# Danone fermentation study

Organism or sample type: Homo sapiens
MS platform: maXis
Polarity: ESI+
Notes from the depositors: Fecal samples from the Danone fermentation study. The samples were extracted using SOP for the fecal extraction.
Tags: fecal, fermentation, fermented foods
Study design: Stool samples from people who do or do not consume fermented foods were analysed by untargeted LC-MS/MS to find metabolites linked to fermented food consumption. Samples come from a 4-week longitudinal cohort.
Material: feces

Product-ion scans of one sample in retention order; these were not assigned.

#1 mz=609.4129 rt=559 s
         m/e       height
     81.0293            2
     87.0423            2
     99.0785            4
    117.0904            9
    175.1318            5
    185.1139            2
    186.1226            5
    206.1409            3
    215.1456            4
    233.1721            3
    244.1653            4
    247.8287            6
    248.1683            2
    267.1786            5
    273.1877            2
    286.8609            2
    305.8736            3
    325.2208            4
    331.2157            2
    344.8997            2
    380.2420            2
    389.2481            3
    438.2906            2
    438.7943            2
    447.2946            2
    563.3792            2
    564.3974            2
    609.4142          100

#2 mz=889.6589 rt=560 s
         m/e       height
     81.0296           24
     99.0797           41
    101.0942           34
    115.0741           31
    117.0902          100
    157.1232           28
    175.1330           85
    186.1240           43
    215.1456           39
    233.1754           45
    244.1643           43
    273.1861           61
    302.2083           43
    331.2279           39
    389.2546           31
    418.2934           20
    447.2925           45
    505.3365           42
    563.3770           51
    621.4191           42
    679.4644           43
    737.5021           42
    738.5090           24
    795.5478           38
    853.5814           27
    887.6015           63
    888.1108           47
    889.6631           34

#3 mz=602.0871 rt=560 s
         m/e       height
     81.0296           90
    101.0937           43
    108.0855           33
    115.0736           42
    117.0904           91
    157.1028           38
    175.1324           63
    186.1232           40
    215.1458           63
    228.8200           37
    233.1731           38
    244.1640           42
    267.1770           65
    273.1841           29
    313.1945           29
    319.1923           50
    351.2212           50
    365.1371           60
    380.2477           39
    389.2579           52
    409.2670           75
    409.7645           32
    438.2855           41
    438.7888           29
    447.2912          100
    505.3354           53
    599.4286           41
    600.4292           29

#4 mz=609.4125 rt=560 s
         m/e       height
     81.0288            6
     99.0791            2
    117.0896            5
    157.1047            2
    157.1243            2
    175.1333            5
    186.1248            6
    215.1442            5
    228.8170            2
    233.1729            2
    244.1654            3
    247.8289            7
    248.1617            3
    267.1769            5
    273.1852            3
    286.8604            4
    305.8704            4
    313.1974            2
    389.2527            2
    409.2674            2
    409.7757            2
    438.2901            2
    447.2905            4
    467.3112            2
    503.3148            2
    505.3336            5
    563.3774            2
    609.4142          100

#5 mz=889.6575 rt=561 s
         m/e       height
     87.0424           24
     99.0794           47
    101.0944           57
    115.0745           43
    117.0900          100
    157.1215           51
    175.1325           87
    186.1233           48
    215.1453           48
    233.1736           44
    244.1665           67
    273.1844           53
    302.2082           49
    331.2251           34
    389.2554           40
    447.2942           53
    505.3338           54
    563.3728           61
    621.4175           61
    622.4232           23
    679.4606           72
    737.5010           55
    795.5469           43
    796.5438           32
    853.5837           41
    887.6019           82
    888.1038           76
    889.6559           38

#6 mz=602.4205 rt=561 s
         m/e       height
     81.0294           73
     99.0779           71
    115.0735           37
    117.0907           73
    157.1046           46
    175.1331           88
    186.1255           61
    215.1471           55
    233.1754           62
    244.1641           80
    247.8277           47
    248.1634           47
    273.1900           51
    291.2177           37
    302.2136           48
    313.1983           48
    319.1894           44
    360.2509           56
    380.2476           47
    389.2526           74
    409.2716           61
    438.2870           68
    447.2911           62
    467.3124           60
    505.3366           73
    563.3773           66
    599.4340          100
    600.4225           43

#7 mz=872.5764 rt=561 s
         m/e       height
     81.0304            2
     87.0430           13
     88.0452            2
     99.0789            2
    157.1218            3
    175.1313            3
    200.1186            2
    203.1255            2
    207.1230            2
    229.1431            3
    258.1630            2
    316.2077            2
    417.2451            2
    475.2927            2
    533.2509            5
    534.2566            2
    592.2827            2
    593.2743            9
    594.2803            4
    849.5727            7
    850.0756            6
    850.5636            3
    868.6221            2
    869.1378            2
    870.0980           34
    870.5995           31
    871.0327            2
    872.5776          100

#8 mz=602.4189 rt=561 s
         m/e       height
     81.0300           50
     87.0435           36
     99.0799           45
    108.0841           32
    115.0726           29
    117.0898          100
    157.1204           45
    175.1309           76
    186.1234           93
    215.1410           38
    233.1752           32
    244.1662           47
    247.8285           83
    267.1760           56
    273.1851           42
    302.2084           33
    371.2420           37
    380.2483           33
    389.2473           71
    409.7675           39
    438.2843           33
    438.7894           39
    447.2895           90
    467.3109           50
    496.3282           33
    505.3368           53
    525.8585           31
    599.4285           45

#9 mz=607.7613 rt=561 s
         m/e       height
     81.0295           99
     99.0787           26
    117.0907           55
    157.1021           27
    175.1332           46
    186.1236           66
    215.1430           53
    233.1766           44
    244.1647           41
    247.8301           60
    248.1636           35
    267.1778          100
    273.1860           25
    305.8733           29
    306.2049           23
    371.2396           27
    380.2484           35
    409.2667           51
    409.7717           28
    438.2859           33
    447.2915           69
    467.3052           38
    467.8074           35
    503.3131           23
    505.3363           65
    563.3712           42
    604.4206           30
    605.4137           25

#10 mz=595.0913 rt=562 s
         m/e       height
     81.0284           14
     87.0422           35
     99.0797           26
    101.0950           17
    108.0839           86
    115.0744           48
    117.0897          100
    137.1075           33
    157.1202           20
    166.1280           22
    175.1334           73
    186.1232           20
    195.1502           32
    195.8031           27
    196.1479           13
    204.1573           14
    215.1488           31
    233.1754           55
    235.1626           20
    244.1644           24
    262.1958           14
    273.1866           17
    291.2137           15
    310.3105           40
    389.2489           19
    447.2909           17
    505.3340           15
    563.3756           20

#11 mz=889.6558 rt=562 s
         m/e       height
     87.0426           23
     99.0790           45
    101.0949           48
    115.0737           32
    117.0895          100
    157.1217           41
    159.1374           23
    175.1321           79
    186.1246           51
    215.1445           49
    233.1743           54
    244.1656           59
    273.1855           61
    302.2080           50
    331.2254           41
    360.2518           28
    389.2530           45
    447.2924           62
    505.3354           45
    563.3776           40
    621.4176           56
    679.4558           53
    737.5020           52
    795.5416           43
    853.5860           31
    887.5980           77
    888.1027           68
    889.6636           23

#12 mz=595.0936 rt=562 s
         m/e       height
     81.0297           25
     87.0431           25
     99.0793           46
    108.0842           64
    115.0742           33
    117.0887          100
    137.1057           31
    157.1183           19
    166.1259           34
    175.1322           42
    176.7907           11
    186.1232           40
    195.1467           17
    206.1426           10
    215.1487           22
    224.1704           18
    233.1758           54
    244.1718           12
    279.2023           10
    310.3091           41
    311.3138           12
    331.2114           16
    369.2581           10
    389.2521           31
    447.2917           34
    448.2989           11
    505.3381           15
    563.3634           10

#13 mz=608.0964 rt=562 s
         m/e       height
     81.0294           57
     99.0788           55
    115.0744           52
    117.0903           83
    157.1039           58
    175.1318           61
    186.1243           50
    233.1767           51
    247.8322           36
    248.1656           63
    267.1742           28
    302.2089           61
    305.8725           53
    325.2191           37
    331.2110           43
    380.7469           38
    389.2466           56
    409.2720           52
    409.7671           25
    438.2853           47
    438.7878           28
    447.2954          100
    448.2908           47
    467.3199           27
    505.3355           96
    506.3365           31
    563.3839           61
    603.4159           25

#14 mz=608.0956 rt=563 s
         m/e       height
     81.0305          100
     87.0426           34
     99.0801           67
    117.0903           83
    175.1328           61
    186.1256           79
    215.1429           66
    233.1736           49
    244.1665           64
    247.8325           70
    267.1742           59
    286.8627           66
    331.2093           69
    380.2483           37
    389.2514           86
    390.2549           31
    409.2736           50
    429.2837           30
    438.2889           43
    445.2810           44
    447.2915           99
    467.3078           32
    467.8128           32
    505.3304           88
    563.3813           88
    602.7610           43
    605.4415           36
    608.0966           42

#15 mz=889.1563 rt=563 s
         m/e       height
     87.0428           32
     99.0793           63
    101.0939           48
    115.0747           38
    117.0896          100
    157.1207           37
    175.1315           73
    186.1243           42
    215.1438           60
    233.1734           55
    244.1659           60
    273.1869           92
    302.2076           53
    331.2286           40
    360.2513           31
    389.2555           43
    447.2941           62
    505.3360           55
    563.3769           54
    621.4189           76
    679.4636           61
    680.4621           28
    737.5050           53
    738.5095           24
    795.5491           48
    796.5490           26
    853.5848           31
    887.6035           77

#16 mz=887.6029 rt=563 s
         m/e       height
     81.0304           23
     87.0429           37
     99.0793           54
    101.0951           41
    115.0742           44
    117.0906           98
    157.1213           57
    159.1372           27
    175.1322           98
    186.1230           66
    215.1458           67
    233.1738           54
    244.1653           71
    273.1872           66
    302.2101           39
    331.2276           40
    389.2581           55
    447.2945           61
    505.3364           51
    563.3781           72
    621.4166           67
    679.4606           78
    737.4965           67
    795.5424           55
    853.5897           42
    885.1221           28
    885.6277           33
    887.6039          100

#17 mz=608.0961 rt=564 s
         m/e       height
     81.0297           40
     99.0793           46
    101.0940           32
    117.0909           70
    157.1020           20
    175.1324           43
    186.1240           50
    215.1471           43
    233.1506           19
    233.1756           35
    244.1652           43
    247.8303          100
    267.1754           65
    273.1897           31
    302.2086           34
    305.8746           24
    306.2039           26
    325.2197           26
    331.2162           23
    380.2441           23
    389.2513           37
    409.2679           33
    438.2874           22
    447.2937           46
    467.3028           22
    496.3305           26
    505.3334           43
    563.3765           31

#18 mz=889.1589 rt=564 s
         m/e       height
     81.0302           19
     87.0430           24
     99.0797           39
    101.0956           32
    115.0740           32
    117.0901          100
    157.1218           35
    175.1321           79
    186.1229           34
    215.1451           45
    233.1740           43
    244.1659           54
    273.1881           59
    302.2089           50
    331.2249           29
    360.2499           30
    389.2556           51
    447.2930           55
    505.3349           56
    563.3767           55
    621.4203           60
    679.4616           69
    680.4653           18
    737.5001           58
    738.5085           20
    795.5411           45
    853.5861           38
    887.6019           74

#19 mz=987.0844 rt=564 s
         m/e       height
    337.1073            3
    901.6002            3
    902.1193            3
    902.5001            3
    902.6260          100
    903.1287           84
    903.6315           57
    904.1300           23
    904.6251            5
    905.1378            3
    905.6399            2

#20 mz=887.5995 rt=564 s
         m/e       height
     81.0293           26
     87.0426           28
     99.0788           56
    101.0948           40
    115.0741           25
    117.0901           73
    157.1221           29
    175.1320           63
    186.1233           26
    215.1436           53
    233.1747           37
    244.1646           49
    273.1859           62
    302.2076           44
    331.2157           34
    360.2547           23
    389.2536           37
    447.2939           39
    505.3354           58
    563.3765           59
    621.4183           52
    679.4617           57
    737.5047           47
    795.5455           46
    796.5482           25
    853.5869           35
    883.6655           24
    887.6052          100

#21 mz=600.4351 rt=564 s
         m/e       height
     81.0303           89
     87.0435           31
     99.0786           60
    117.0892           76
    157.1219           32
    175.1324           69
    186.1262           39
    215.1425           34
    233.1761           33
    247.8268          100
    248.1617           40
    267.1747           52
    273.1872           41
    286.8618           26
    302.2022           28
    313.6986           27
    380.2469           29
    387.2370           32
    389.2488           84
    409.2692           52
    438.2875           39
    438.7843           31
    447.2922           50
    467.3081           57
    496.3289           53
    505.3310           42
    561.3608           28
    563.3759           44

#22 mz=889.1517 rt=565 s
         m/e       height
     87.0422           29
     99.0793           49
    101.0946           38
    115.0742           33
    117.0900          100
    157.1206           47
    175.1323           92
    186.1238           38
    206.1408           27
    215.1445           55
    233.1737           60
    244.1646           88
    264.1809           28
    273.1866           96
    302.2086           78
    331.2270           43
    360.2476           35
    389.2523           59
    447.2926           88
    505.3361           77
    563.3794           90
    621.4179           86
    679.4615           74
    737.5022           52
    738.4963           28
    795.5437           63
    853.5836           44
    887.6020           87

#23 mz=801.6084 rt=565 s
         m/e       height
     81.0317            4
    101.0939            3
    115.0766            7
    117.0925            7
    147.8584            3
    175.1283            4
    227.2003           11
    228.2044            3
    261.1812            4
    273.1573            4
    311.2166            4
    337.1006            4
    345.2336            3
    379.1672            4
    471.3204            3
    710.4805            3
    797.5468            5
    797.5911            4
    797.6538            6
    797.8679            4
    798.2062            3
    798.5567            4
    798.6029            3
    798.6525           12
    799.5508            8
    799.6308            4
    800.0314            5
    801.6102          100

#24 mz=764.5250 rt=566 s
         m/e       height
     87.0437            4
     99.0781            6
    101.0695            7
    117.0903           14
    175.1322            4
    233.1720            6
    247.8298            5
    325.2175            4
    387.2356            3
    409.2650            3
    447.2931            5
    458.3000            3
    467.3089            6
    467.8223            3
    496.3331            4
    505.3323            5
    525.3440            4
    554.3721            4
    621.4197            5
    679.4682            4
    680.4723            4
    737.4994            7
    757.1888            3
    757.5264            4
    762.5373           15
    762.8792           21
    763.0156            4
    764.5284          100

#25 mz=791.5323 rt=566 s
         m/e       height
     81.0313           10
     87.0426            6
     99.0766           10
    101.0926            5
    117.0871            5
    119.0915            8
    157.1182           17
    158.1204            5
    175.1387            8
    186.1244            5
    227.1997           15
    233.1781            4
    337.0985            6
    365.1345            5
    371.2457            6
    413.3337            4
    439.4004            4
    572.5544            5
    689.4455           11
    747.4847            6
    787.5509           18
    788.0549           10
    788.1904            5
    788.5444           10
    789.0619           32
    789.2014            7
    789.5559           36
    791.5330          100

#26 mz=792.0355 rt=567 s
         m/e       height
     87.0435           12
     99.0798           12
    101.0696            6
    101.0924            4
    133.0837            7
    157.1209           15
    206.1423            6
    215.1673            7
    227.1982           16
    235.1622           10
    244.1698            4
    264.1842            8
    295.1867            4
    445.2322            5
    509.5395            4
    689.4561            4
    702.5019            4
    747.4747            6
    768.5356            8
    769.0338            8
    769.5219            8
    773.5587            7
    788.5877           12
    789.0545           22
    789.5612           26
    789.6716            5
    790.0552           17
    792.0362          100

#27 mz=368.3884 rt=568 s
         m/e       height
     88.0743            1
     89.0789            2
     97.9941            2
    102.0919            4
    107.0859            1
    128.1273            1
    135.0785            1
    143.0850            1
    144.1389            1
    152.1332            1
    172.1671            1
    177.1657            1
    200.0380            1
    208.9082            1
    208.9952            1
    233.2333            2
    243.0934            1
    285.1179            1
    290.2440            2
    298.3212            1
    312.3205            1
    348.2711            1
    349.1028            1
    356.0628            1
    365.9856            1
    366.0685            3
    366.1383           44
    368.3906          100

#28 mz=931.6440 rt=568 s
         m/e       height
     87.0419            3
     99.0788            6
    117.0892            3
    157.1214            4
    175.1348            3
    355.0599            2
    389.2545            3
    447.2939            4
    487.3269            4
    505.3445            4
    589.4376            2
    621.4220            4
    679.4513            4
    738.5048            3
    795.5401            5
    853.5915            4
    880.2666            3
    880.5906            3
    902.6256            3
    903.1458            3
    927.1726            3
    927.6866            4
    928.1642            5
    928.6649            7
    929.1646           26
    929.6096            7
    929.6664           26
    931.6461          100

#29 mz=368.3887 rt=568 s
         m/e       height
     88.0753            2
    200.2026            1
    219.9779            1
    245.1056            1
    277.2024            1
    365.1342            2
    366.1396           31
    368.3883          100

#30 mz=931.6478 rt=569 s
         m/e       height
     81.0285            2
    115.0763            2
    117.0899            2
    157.1207            3
    175.1344            3
    233.1700            2
    331.2246            2
    389.2534            2
    503.3087            2
    563.3792            3
    619.4167            2
    621.4249            2
    679.4625            2
    680.4663            2
    735.4885            2
    737.5138            3
    795.5422            2
    853.5895            2
    880.6092            3
    880.9559            2
    902.6280            2
    911.6349            3
    927.6841            2
    928.1715            3
    928.6694            3
    929.1688           19
    929.6685           21
    931.6442          100

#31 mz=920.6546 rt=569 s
         m/e       height
     87.0408           14
     99.0794           23
    115.0744           31
    117.0904          100
    157.1211           13
    159.1361           19
    175.1308           51
    176.1337           18
    186.1247           25
    215.1409           14
    233.1762           41
    244.1618           19
    273.1848           22
    302.2142           12
    331.2214           17
    389.2506           18
    505.3335           12
    563.3743           17
    619.3919           13
    621.4244           30
    677.9815           21
    679.4647           29
    680.4600           12
    737.5015           31
    789.9915           30
    916.6269           32
    917.1227           28
    917.6296           37

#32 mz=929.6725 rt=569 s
         m/e       height
     81.0311           10
    117.0903           30
    157.1219            9
    233.1693           11
    273.1837            9
    291.2151           13
    331.2147           10
    389.2477           13
    447.2959           17
    505.3310           10
    563.3813           20
    619.3969            9
    621.4117           19
    621.9376            8
    622.4238           16
    677.4386            8
    679.4538           31
    737.5015           15
    795.5349           23
    851.5830            9
    853.5804           15
    911.6138           14
    926.1979           10
    926.6953           23
    927.1914           11
    927.6589           16
    928.1552           45
    929.6678          100

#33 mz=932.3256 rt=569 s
         m/e       height
     87.0609            2
    117.1129            5
    157.1507            2
    159.1651            1
    175.1669            2
    186.1596            2
    273.2401            1
    389.3379            2
    418.3701            1
    447.3753            2
    505.4324            2
    563.4821            1
    621.5362            1
    679.5845            3
    680.5801            1
    737.6383            3
    795.6906            2
    853.7512            2
    907.7871            1
    921.3276            2
    928.3347            4
    928.7700            1
    928.8384            3
    929.3442           24
    929.8477           22
    930.3474           17
    930.8128           25
    932.3235          100

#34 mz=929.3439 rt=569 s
         m/e       height
    117.1122           18
    175.1673           13
    186.1592            7
    233.2172            7
    244.2118            5
    273.2395            6
    302.2640            5
    331.2716            8
    337.1692            5
    445.3602            7
    447.3751           19
    505.4371           12
    563.4827            7
    621.5377           16
    622.5443            6
    679.5887           19
    680.5932            6
    737.6421           11
    738.6471            7
    795.6991            9
    853.7391            7
    911.8014            7
    912.8267            5
    925.8809            7
    926.8682            6
    927.3599           10
    927.8434            5
    929.3455          100

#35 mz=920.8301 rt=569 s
         m/e       height
     99.0980           40
    101.1144           28
    115.0946           40
    117.1132           94
    159.1684           24
    175.1664           81
    186.1587           30
    215.1861           47
    233.2202           50
    244.2112           28
    272.2298           24
    273.2377           82
    302.2636           69
    302.7686           28
    331.2893           46
    360.3204           31
    447.3826           30
    505.4307           53
    561.4752           27
    563.4832           49
    621.5402           43
    679.5870           40
    737.6436           31
    790.1407           31
    916.8031          100
    917.3029           74
    917.8044           30
    918.7981           37

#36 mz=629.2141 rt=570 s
         m/e       height
     81.0453            8
     99.0979            3
    117.1122            9
    157.1525            5
    175.1650            3
    186.1572            5
    215.1870            3
    247.8802            3
    273.2382            6
    302.2650            4
    343.2501            3
    389.3265            4
    409.3439            5
    445.3574            2
    447.3605            2
    487.4143            2
    505.4269            7
    506.4405            3
    525.4547            3
    554.9849            3
    563.4799            4
    564.4863            3
    622.5421            2
    625.6093            7
    626.6246            6
    627.5732            6
    627.6193            4
    629.2152          100

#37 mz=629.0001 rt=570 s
         m/e       height
     81.0617            3
     99.1171            7
    101.1339            2
    117.1343            8
    157.1797            4
    175.1989            4
    186.1967            3
    215.2291            5
    233.2643            4
    247.9247            7
    273.2896            3
    286.9688            4
    302.3184            3
    306.3215            2
    325.3408            6
    325.6813            2
    331.3430            2
    351.3577            2
    389.3955            3
    467.4922            2
    505.5265            3
    563.5898            4
    621.6515            4
    625.6443            2
    625.7307            8
    626.6928            3
    626.7282            4
    629.0000          100

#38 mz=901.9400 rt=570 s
         m/e       height
     87.0757           20
    117.1358            4
    145.1395            2
    157.1793            2
    200.1966            2
    203.2034            3
    273.2912            3
    387.3797            2
    389.3934            3
    475.4622            3
    563.5960            2
    649.6683            2
    679.7177            2
    737.7785            3
    795.8541            2
    842.9078            2
    850.3958            2
    878.9318           11
    879.3749            2
    879.4387            7
    879.9342            7
    898.0126            3
    898.9854            3
    899.3655            3
    899.4627           25
    899.6279            3
    899.9659           35
    901.9413          100

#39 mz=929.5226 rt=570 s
         m/e       height
    115.1181           13
    117.1333           13
    157.1809           10
    175.1998           19
    186.1921           11
    233.2578            7
    313.3202            7
    371.3805           11
    389.3989           11
    447.4626           21
    448.4717            7
    505.5226           23
    563.5890           16
    564.5958            7
    621.6498           18
    622.6538            7
    677.7093            8
    679.7184           26
    680.7181            7
    737.7773           25
    738.7823           10
    795.8484           25
    796.8604           10
    853.9095           20
    911.9685           10
    927.0538            9
    927.5390           14
    929.5225          100

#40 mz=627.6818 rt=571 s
         m/e       height
     99.1183           22
    117.1361           39
    175.1993           23
    186.1936           29
    233.2614           25
    247.2463           18
    247.9234           41
    248.2607           37
    267.2836           22
    305.9858           25
    306.3286           24
    331.3276           25
    342.3488           22
    344.7035           25
    389.3904           20
    409.4231           33
    438.9609           23
    447.4595           45
    467.9869           23
    496.5164           18
    497.0215           22
    505.5271           47
    545.5797           17
    563.5963           41
    621.6602           35
    625.7404          100

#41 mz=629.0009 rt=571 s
         m/e       height
     81.0606            5
     99.1161            4
    115.1186            2
    117.1341            6
    157.1620            2
    157.1798            2
    175.1971            3
    186.1934            5
    215.2266            3
    228.9037            2
    233.2644            3
    247.9252            5
    267.2784            4
    273.2957            2
    305.9872            2
    313.3185            2
    325.3416            3
    389.4020            3
    429.4543            2
    438.4540            3
    438.9568            2
    447.4658            4
    563.5907            3
    621.6510            4
    625.7361            7
    626.6685            3
    626.7353            4
    628.9994          100

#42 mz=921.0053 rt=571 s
         m/e       height
     99.1161           40
    101.1333           32
    115.1177           42
    117.1344          100
    157.1810           32
    175.1990           61
    186.1929           39
    215.2260           60
    233.2631           50
    244.2590           46
    273.2910           62
    291.3265           32
    302.3232           40
    331.3510           33
    389.4051           44
    447.4641           37
    505.5281           43
    563.5955           45
    621.6550           37
    679.7201           55
    737.7800           46
    795.8410           37
    796.8532           32
    853.9052           40
    916.9675           81
    917.4768           75
    917.9765           55
    918.4776           30

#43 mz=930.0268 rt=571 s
         m/e       height
     99.1184           11
    115.1166            6
    117.1345           13
    175.1990           15
    233.2661           11
    273.2921            7
    389.3986           17
    445.4438            7
    447.4611           15
    503.5074            7
    505.5288           19
    563.5911           23
    564.5940            6
    621.6537           21
    622.6547            6
    679.7128           22
    680.7241           10
    737.7756           25
    738.7814           12
    795.8433           16
    796.8478           12
    853.9061           15
    854.9130            7
    911.9786            8
    927.0586           10
    927.5441           13
    928.5034           10
    930.0223          100

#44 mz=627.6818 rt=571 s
         m/e       height
     81.0610           23
    117.1362           40
    157.1633           12
    175.1982           19
    186.1950           35
    215.2226           16
    244.2585           25
    247.9248           27
    267.2795           39
    273.2910           43
    302.3276           21
    305.9851           24
    317.2928           23
    325.6733           14
    331.3449           22
    389.3955           20
    409.4254           18
    445.4476           14
    447.4644           32
    467.4827           17
    467.9897           12
    496.5194           22
    505.5209           18
    563.5900           28
    621.6572           24
    622.6514           14
    625.7367          100
    627.6813           23

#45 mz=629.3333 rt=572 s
         m/e       height
     81.0614            3
     99.1169            4
    117.1339            5
    157.1785            2
    186.1940            5
    215.2250            3
    233.2593            2
    244.2566            2
    247.9236            3
    248.2579            2
    267.2784            4
    325.3430            2
    380.3906            2
    389.3980            3
    409.4249            2
    438.4584            2
    447.4586            2
    467.4865            3
    505.5280            3
    563.5877            3
    621.6569            4
    622.0035            2
    625.7348            4
    626.7435            4
    627.3475            2
    627.7048            2
    627.7439            3
    629.3351          100

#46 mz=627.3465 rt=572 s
         m/e       height
     81.0598           26
     87.0748           23
     99.1162           23
    101.1348           18
    117.1337           47
    157.1616           21
    175.2033           16
    186.1951           28
    215.2228           23
    233.2620           35
    244.2592           19
    247.9230           54
    248.2591           26
    267.2861           21
    325.3397           18
    325.6766           21
    331.3508           26
    387.3786           17
    389.3969           28
    409.4208           25
    438.4492           16
    447.4589           36
    467.4865           31
    467.9868           22
    505.5267           37
    563.5895           18
    621.6539           46
    625.7364          100

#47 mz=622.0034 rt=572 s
         m/e       height
     81.0601           50
     99.1156           37
    115.1176           31
    117.1345           88
    175.1985           76
    186.1947           45
    215.2256           49
    247.9218           70
    248.2643           32
    267.2773           33
    273.2932           38
    331.3355           40
    371.3756           26
    380.3911           36
    389.3995           67
    409.4271           24
    438.4636           35
    447.4592           55
    496.5158           28
    505.5297           49
    506.5359           27
    525.5492           26
    563.5938           34
    618.9732           26
    619.3135           28
    619.6068          100
    619.6696           67
    619.7125           45

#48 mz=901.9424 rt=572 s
         m/e       height
     87.0759           14
    115.1143            2
    117.1370            4
    157.1846            2
    175.1985            2
    203.2050            2
    204.2114            2
    229.2293            4
    233.2681            2
    287.2985            2
    475.4645            2
    476.5244            2
    515.5054            2
    533.5371            2
    589.5933            2
    679.7221            2
    814.8458            2
    842.2440            2
    849.8970            2
    878.9302           11
    879.4321            9
    879.9303            3
    880.4358            3
    898.0051            3
    899.4711           27
    899.8566            2
    899.9657           36
    901.9420          100

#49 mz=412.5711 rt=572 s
         m/e       height
     81.0938          100
     95.1184           72
    125.1425           62
    134.1158           78
    139.1371           59
    155.1966           53
    158.1403           56
    167.1829           56
    177.1173           69
    181.1477           69
    190.9787           94
    205.2365           75
    244.3034           72
    291.2182           69
    299.1053           66
    308.2685           56
    322.3882           75
    356.2016           50
    369.0703           56
    369.2296           69
    375.3078           56
    409.4305           66

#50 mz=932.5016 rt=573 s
         m/e       height
     99.1166            1
    115.1176            1
    117.1344            2
    175.1997            1
    215.2237            1
    331.3534            1
    389.3980            1
    447.4617            2
    505.5252            2
    563.5898            2
    621.6518            2
    679.7177            3
    680.7202            1
    737.7819            3
    738.7881            1
    795.8456            2
    796.8510            1
    853.9141            1
    854.9039            1
    911.9788            2
    921.5157            1
    928.5282            1
    929.0127            1
    929.5226           16
    930.0233           19
    930.5270           10
    930.9983            9
    932.5020          100

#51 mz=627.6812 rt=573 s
         m/e       height
     81.0597           46
     99.1162           48
    117.1361           81
    175.1998           35
    186.1923           46
    233.2619           32
    244.2545           37
    247.9204           53
    248.2569           49
    267.2787           39
    273.2924           37
    305.9832           32
    313.3183           23
    317.2914           40
    325.6748           25
    371.3806           24
    389.4001           57
    409.4212           42
    438.4542           35
    447.4651           82
    467.4861           33
    505.5315           51
    506.5305           31
    563.5927           74
    583.6181           24
    621.6551           73
    625.7302          100
    627.6843           44
